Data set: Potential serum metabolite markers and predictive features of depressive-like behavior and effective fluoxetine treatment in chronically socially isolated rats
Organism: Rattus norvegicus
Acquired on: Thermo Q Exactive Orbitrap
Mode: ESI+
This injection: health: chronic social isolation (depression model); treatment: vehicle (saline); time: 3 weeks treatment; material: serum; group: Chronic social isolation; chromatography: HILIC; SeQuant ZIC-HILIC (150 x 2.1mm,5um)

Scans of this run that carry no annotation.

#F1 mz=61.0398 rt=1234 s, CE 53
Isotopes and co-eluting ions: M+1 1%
{"peaks": [[61.0401, 100], [61.0845, 1]]}

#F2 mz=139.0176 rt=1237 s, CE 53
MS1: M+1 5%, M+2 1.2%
{"peaks": [[52.5053, 55], [54.4873, 57], [56.2527, 60], [56.9652, 100], [59.7947, 65], [62.9531, 65], [74.3298, 67], [117.8585, 69]]}

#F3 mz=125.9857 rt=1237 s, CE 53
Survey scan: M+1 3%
{"peaks": [[50.0795, 80], [81.0451, 100], [114.9507, 97]]}

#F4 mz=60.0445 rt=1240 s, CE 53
{"peaks": [[60.0448, 23], [60.0561, 100], [60.0812, 22]]}

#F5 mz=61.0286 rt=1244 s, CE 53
{"peaks": [[61.0401, 100], [61.0846, 1]]}

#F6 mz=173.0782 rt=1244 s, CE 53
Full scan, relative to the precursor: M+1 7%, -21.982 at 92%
{"peaks": [[58.0469, 40], [86.0967, 100], [91.9509, 45], [173.0784, 100]]}

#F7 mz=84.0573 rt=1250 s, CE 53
{"peaks": [[55.9061, 17], [56.0500, 100]]}

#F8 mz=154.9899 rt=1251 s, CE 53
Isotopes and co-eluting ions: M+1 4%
{"peaks": [[72.7947, 80], [85.7381, 77], [95.4641, 84], [103.9698, 82], [114.0916, 100], [129.8711, 96]]}

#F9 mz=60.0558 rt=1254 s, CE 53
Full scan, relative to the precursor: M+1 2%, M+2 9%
{"peaks": [[60.0448, 23], [60.0561, 100], [60.0812, 24]]}

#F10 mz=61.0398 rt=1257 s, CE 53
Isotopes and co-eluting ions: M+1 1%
{"peaks": [[52.9176, 1], [61.0401, 100]]}

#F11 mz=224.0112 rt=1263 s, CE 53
{"peaks": [[55.9349, 13], [56.9427, 100], [72.9374, 91], [74.9531, 2], [89.0388, 2], [90.9480, 20], [108.9584, 2], [113.9641, 17], [115.0548, 3], [116.0625, 3], [125.0157, 32], [128.0623, 2], [131.9746, 8], [179.0627, 4], [207.0579, 6]]}

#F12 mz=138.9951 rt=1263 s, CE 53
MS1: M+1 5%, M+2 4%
{"peaks": [[61.7859, 73], [71.0502, 66], [73.2503, 72], [90.0919, 70], [95.3149, 100], [97.6863, 93], [103.3653, 74], [120.8815, 81]]}
